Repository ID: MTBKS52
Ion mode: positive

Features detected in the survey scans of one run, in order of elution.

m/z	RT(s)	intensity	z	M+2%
971.487	692	2.0e1	-	-
791.911	692	1.5e1	-	-
561.227	692	5.0e1	-	-
547.760	692	4.9e1	-	-
601.227	692	3.5e1	-	-
520.846	692	3.2e1	-	-
289.617	692	3.1e1	-	-
558.250	692	2.4e1	-	-
807.384	692	2.3e1	-	-
128.950	692	1.9e1	-	-
289.121	692	1.7e1	-	-
287.619	693	6.3e1	-	-
1152.433	693	2.1e1	-	-
1092.500	693	2.1e1	-	-
546.754	693	6.9e1	-	-
596.271	693	4.3e1	-	-
240.097	693	3.3e1	-	-
115.970	693	1.9e1	-	-
1129.461	693	1.5e1	-	-
561.241	694	5.7e1	-	-
633.155	694	5.6e1	-	-
637.162	694	3.3e1	-	-
574.220	694	3.1e1	-	-
141.965	694	2.4e1	-	-
454.214	694	1.7e1	-	-
992.490	694	1.4e1	-	-
635.156	694	7.1e1	-	-
545.751	694	5.7e1	-	-
1088.473	694	2.0e1	-	-
601.221	695	4.9e1	-	-
544.739	695	4.7e1	-	-
1148.408	695	1.9e1	-	-
803.398	695	1.8e1	-	-
632.147	695	3.8e1	-	-
1147.421	695	3.2e1	-	-
1151.426	695	2.9e1	-	-
802.864	695	2.1e1	-	-
100.512	695	2.1e1	-	-
243.204	696	7.9e1	-	-
800.374	696	6.1e1	1	-
1149.416	696	4.1e1	-	-
505.186	696	3.2e1	-	-
573.199	696	2.7e1	-	-
1148.378	696	2.3e1	-	-
802.389	696	2.0e1	-	-
498.275	696	3.8e1	-	-
110.025	696	2.2e1	-	-
569.202	697	8.3e1	1	-
511.219	697	7.7e1	-	-
543.741	697	7.2e1	1	-
542.740	697	4.6e1	-	-
1082.453	697	4.2e1	1	-
431.170	697	3.6e1	-	-
311.018	697	3.2e1	-	-
229.138	697	2.9e1	-	-
512.231	697	2.5e1	-	-
799.863	697	2.4e1	-	-
499.287	697	1.9e1	-	-
465.159	697	1.9e1	-	-
583.384	697	1.8e1	-	-
554.244	697	1.8e1	-	-
1056.502	697	1.5e1	-	-
269.166	697	2.5e1	-	-
799.377	697	2.0e1	-	-
184.986	698	2.5e1	-	-
140.996	698	1.5e1	-	-
1165.420	698	1.6e1	-	-
492.288	699	3.5e1	-	-
584.227	699	1.6e1	-	-
113.969	700	3.6e1	-	-
598.272	700	3.5e1	-	-
100.514	700	3.2e1	-	-
653.184	700	2.6e1	-	-
619.231	700	6.2e1	-	-
111.524	700	2.3e1	-	-
145.951	700	1.6e1	-	-
338.267	701	6.1e1	-	-
184.988	701	2.9e1	-	-
115.969	701	2.0e1	-	-
619.244	701	5.9e1	-	-
651.183	701	2.3e1	1	-
128.955	701	2.2e1	-	-
130.010	701	1.5e1	-	-
113.018	701	1.4e1	-	-
471.131	702	1.4e1	-	-
478.260	703	4.2e1	-	-
332.316	704	2.8e1	-	-
158.003	704	2.7e1	-	-
111.523	704	2.8e1	-	-
113.022	704	1.5e1	-	-
115.969	707	2.1e1	-	-
839.419	707	1.9e1	-	-
1103.455	707	1.9e1	-	-
1102.973	707	1.6e1	-	-
366.364	708	1.6e1	-	-
313.255	709	2.5e1	-	-
184.988	710	2.4e1	-	-
130.968	711	1.4e1	-	-
471.108	713	2.1e1	-	-
1013.417	713	1.6e1	-	-
113.969	713	3.7e1	-	-
261.213	713	3.6e1	-	-
253.037	713	2.6e1	-	-
130.973	713	1.8e1	-	-
530.213	714	2.9e1	-	-
282.084	714	1.5e1	-	-
455.186	714	3.1e1	-	-
561.145	714	2.3e1	-	-
112.521	714	1.9e1	-	-
186.957	714	1.9e1	-	-
509.258	714	1.8e1	-	-
939.437	715	1.9e1	-	-
415.208	715	3.9e1	-	-
520.304	715	1.7e1	-	-
110.023	716	2.6e1	-	-
337.244	716	2.3e1	-	-
415.201	716	3.9e1	-	-
115.972	718	2.5e1	-	-
158.003	718	2.1e1	-	-
545.344	719	4.2e1	-	-
113.020	719	1.9e1	-	-
909.388	719	1.5e1	-	-
111.986	719	1.5e1	-	-
507.361	720	1.8e1	-	-
130.010	720	1.6e1	-	-
484.362	721	3.1e1	-	-
128.952	721	1.4e1	-	-
158.963	722	4.8e1	-	-
677.309	722	3.6e1	-	-
672.361	722	2.5e1	-	-
182.973	722	2.5e1	-	-
357.249	723	6.2e1	-	-
141.963	723	3.7e1	-	-
298.336	723	3.0e1	-	-
336.263	723	2.9e1	-	-
112.524	723	1.7e1	-	-
401.265	724	6.7e1	-	-
184.986	724	3.6e1	-	-
100.513	724	3.5e1	-	-
379.292	724	2.7e1	-	-
396.314	724	2.2e1	-	-
130.969	724	1.5e1	-	-
158.002	724	2.5e1	-	-
703.334	724	1.7e1	-	-
433.201	725	3.0e1	-	-
110.022	725	2.6e1	-	-
140.996	725	2.3e1	-	-
158.961	725	4.0e1	-	-
241.880	725	1.5e1	-	-
436.253	727	7.0e1	-	-
130.012	727	1.4e1	-	-
476.244	729	3.4e1	-	-
141.962	729	3.1e1	-	-
143.963	729	3.0e1	-	-
145.955	729	1.7e1	-	-
561.244	729	3.3e1	-	-
161.100	729	1.7e1	-	-
619.242	730	6.4e1	-	-
262.134	730	4.2e1	-	-
184.980	730	2.6e1	-	-
598.248	731	6.4e1	-	-
524.264	731	5.1e1	-	-
275.616	731	1.9e1	-	-
297.634	731	1.5e1	-	-
580.253	732	7.4e1	-	-
100.514	732	3.5e1	-	-
595.207	732	2.5e1	-	-
525.260	732	2.3e1	-	-
480.282	732	8.1e1	1	-
296.132	732	2.3e1	-	-
263.226	732	1.6e1	-	-
941.416	733	2.5e1	-	-
158.006	733	1.7e1	-	-
113.017	733	1.7e1	-	-
433.215	733	7.2e1	1	-
545.343	734	3.8e1	-	-
261.214	734	3.5e1	-	-
165.986	735	1.5e1	-	-
415.203	735	7.1e1	-	-
277.206	735	6.7e1	-	-
140.996	736	2.7e1	-	-
839.414	736	1.8e1	-	-
100.511	736	3.5e1	-	-
434.204	737	1.6e1	-	-
468.279	737	1.5e1	-	-
243.876	737	1.4e1	-	-
117.960	737	1.7e1	-	-
111.523	738	3.9e1	-	-
455.184	738	2.2e1	-	-
141.962	740	3.3e1	-	-
100.514	741	3.9e1	-	-
415.205	741	3.7e1	-	-
141.987	741	2.0e1	-	-
335.241	742	6.9e1	-	-
703.333	742	3.7e1	-	-
223.984	743	1.6e1	-	-
142.992	743	1.4e1	-	-
141.965	743	4.2e1	-	-
184.984	743	3.9e1	-	-
128.953	743	2.1e1	-	-
357.279	743	1.8e1	-	-
110.022	745	2.8e1	-	-
112.519	745	2.5e1	-	-
143.960	745	2.9e1	-	-
139.990	746	5.4e1	-	-
158.960	746	3.2e1	-	-
100.515	746	5.0e1	-	-
415.199	747	3.2e1	-	-
115.970	747	2.7e1	-	-
140.995	747	2.1e1	-	-
158.003	749	2.1e1	-	-
539.287	749	6.6e1	1	-
149.029	749	2.1e1	-	-
534.329	749	1.7e1	-	-
128.957	749	1.6e1	-	-
263.229	750	4.3e1	-	-
289.628	751	3.5e1	-	-
154.984	751	2.1e1	-	-
621.239	751	2.4e1	-	-
112.523	751	2.0e1	-	-
156.990	751	1.5e1	-	-
544.304	752	7.8e1	-	-
412.187	752	5.2e1	-	-
288.624	752	2.7e1	-	-
186.969	752	2.5e1	-	-
290.630	752	2.3e1	-	-
111.524	753	3.8e1	-	-
839.410	754	2.1e1	-	-
141.001	754	2.0e1	-	-
301.130	755	5.5e1	-	-
186.959	755	1.7e1	-	-
158.963	756	4.1e1	-	-
184.988	756	3.8e1	-	-
128.953	756	1.5e1	-	-
340.349	759	3.9e1	-	-
158.003	759	2.4e1	-	-
335.248	759	1.8e1	-	-
130.971	759	1.4e1	-	-
182.965	759	2.6e1	-	-
115.967	760	2.7e1	-	-
839.449	760	2.1e1	-	-
156.989	760	1.4e1	-	-
184.984	761	4.1e1	-	-
158.961	761	3.5e1	-	-
113.020	762	2.6e1	-	-
100.015	762	1.7e1	-	-
241.883	762	1.7e1	-	-
140.998	762	2.9e1	-	-
522.309	763	2.3e1	-	-
143.963	764	3.7e1	-	-
141.964	765	2.9e1	-	-
839.411	766	2.4e1	-	-
113.017	768	1.9e1	-	-
145.955	768	1.6e1	-	-
243.881	769	2.3e1	-	-
336.245	769	1.4e1	-	-
489.228	770	5.3e1	-	-
165.991	770	1.5e1	-	-
335.242	771	4.4e1	-	-
113.019	771	2.7e1	-	-
182.966	772	2.3e1	-	-
101.076	772	1.7e1	-	-
563.169	773	3.0e1	-	-
510.252	774	3.6e1	-	-
567.161	774	2.3e1	-	-
100.014	774	1.7e1	-	-
565.170	774	4.5e1	-	-
154.969	774	1.9e1	-	-
184.985	775	4.3e1	-	-
110.024	775	2.5e1	-	-
491.245	776	6.8e1	-	-
562.149	776	1.5e1	-	-
1017.475	776	1.4e1	-	-
158.957	777	2.3e1	-	-
340.340	777	5.2e1	-	-
302.969	777	1.8e1	-	-
334.296	778	4.6e1	-	-
182.963	778	2.7e1	-	-
101.073	778	2.1e1	-	-
511.320	779	3.2e1	-	-
742.415	779	5.6e1	-	-
497.285	779	3.2e1	-	-
747.366	780	8.4e1	-	-
693.405	780	5.9e1	1	-
623.333	780	2.1e1	-	-
749.359	780	2.0e1	-	-
466.189	781	7.6e1	2	-
335.246	781	6.1e1	-	-
660.329	781	4.5e1	-	-
303.681	781	3.1e1	-	-
722.448	781	2.0e1	-	-
661.313	781	1.7e1	-	-
829.363	781	1.7e1	-	-
891.487	781	6.6e1	-	-
875.453	781	3.4e1	-	-
465.685	782	7.0e1	-	-
839.434	782	2.4e1	-	-
145.958	782	1.6e1	-	-
139.990	782	5.9e1	-	-
115.969	782	3.0e1	-	-
678.416	783	1.9e1	-	-
141.962	784	3.7e1	-	-
142.991	784	1.8e1	-	-
839.417	784	2.2e1	-	-
634.397	785	3.5e1	-	-
635.413	785	1.9e1	-	-
183.136	785	1.4e1	-	-
115.971	785	2.6e1	-	-
145.952	785	2.2e1	-	-
747.372	786	7.5e1	1	-
466.193	786	5.1e1	-	-
590.392	786	1.7e1	-	-
391.162	786	1.7e1	-	-
693.402	787	3.5e1	1	-
158.962	787	2.5e1	-	-
447.199	787	1.7e1	-	-
817.451	787	1.4e1	-	-
874.426	787	3.8e1	-	-
101.077	788	2.2e1	-	-
423.262	788	1.6e1	-	-
140.998	788	3.5e1	-	-
335.236	789	3.1e1	-	-
418.217	791	3.5e1	-	-
340.339	791	2.8e1	-	-
269.169	791	1.5e1	-	-
869.420	792	3.6e1	-	-
507.307	792	2.1e1	-	-
491.135	793	7.3e1	-	-
140.995	793	4.1e1	-	-
493.134	793	3.5e1	-	-
115.967	793	2.8e1	-	-
101.075	793	1.5e1	-	-
165.983	794	1.5e1	-	-
546.361	795	2.7e1	1	-
145.954	795	2.0e1	-	-
870.409	795	1.4e1	-	-
779.391	796	4.8e1	-	-
140.956	796	1.5e1	-	-
241.881	796	1.4e1	-	-
110.022	797	2.7e1	-	-
780.401	797	2.6e1	-	-
775.435	797	2.1e1	-	-
709.396	798	1.5e1	-	-
184.983	799	5.4e1	-	-
223.985	799	2.3e1	-	-
243.876	799	2.0e1	-	-
145.958	799	1.8e1	-	-
142.989	799	1.4e1	-	-
141.985	800	3.3e1	-	-
100.017	800	1.6e1	-	-
117.965	800	1.4e1	-	-
186.980	800	3.0e1	-	-
115.968	801	2.6e1	-	-
839.426	801	2.7e1	1	-
355.257	802	1.5e1	-	-
141.981	802	3.9e1	-	-
375.234	802	2.8e1	-	-
555.246	802	1.6e1	-	-
262.220	802	1.5e1	-	-
113.016	803	2.4e1	-	-
417.221	803	6.5e1	-	-
774.449	803	3.3e1	-	-
113.969	803	2.0e1	-	-
545.349	804	6.7e1	-	-
140.999	806	3.8e1	-	-
113.021	806	2.7e1	-	-
111.123	807	1.8e1	-	-
184.988	807	5.2e1	-	-
271.085	807	3.2e1	-	-
417.213	808	4.7e1	-	-
115.967	808	2.0e1	-	-
165.991	808	1.9e1	-	-
338.259	808	3.9e1	-	-
113.018	808	2.7e1	-	-
524.337	809	3.9e1	-	-
475.233	809	1.6e1	-	-
291.100	809	1.6e1	-	-
639.068	809	2.5e1	-	-
145.953	809	1.7e1	-	-
466.236	810	8.4e1	-	-
531.233	810	6.4e1	-	-
417.220	810	3.6e1	-	-
894.405	810	3.6e1	-	-
888.462	810	3.3e1	-	-
300.966	810	2.7e1	-	-
263.228	810	1.7e1	-	-
1021.374	811	3.0e1	-	-
537.161	811	4.3e1	-	-
484.249	811	3.5e1	-	-
1013.456	811	2.6e1	-	-
464.185	811	2.5e1	-	-
243.878	811	2.2e1	-	-
110.019	811	1.4e1	-	-
541.150	812	7.1e1	-	-
991.465	812	4.3e1	-	-
304.964	812	3.4e1	-	-
578.148	812	3.3e1	-	-
186.979	812	2.6e1	-	-
291.596	812	2.2e1	-	-
158.962	812	2.1e1	-	-
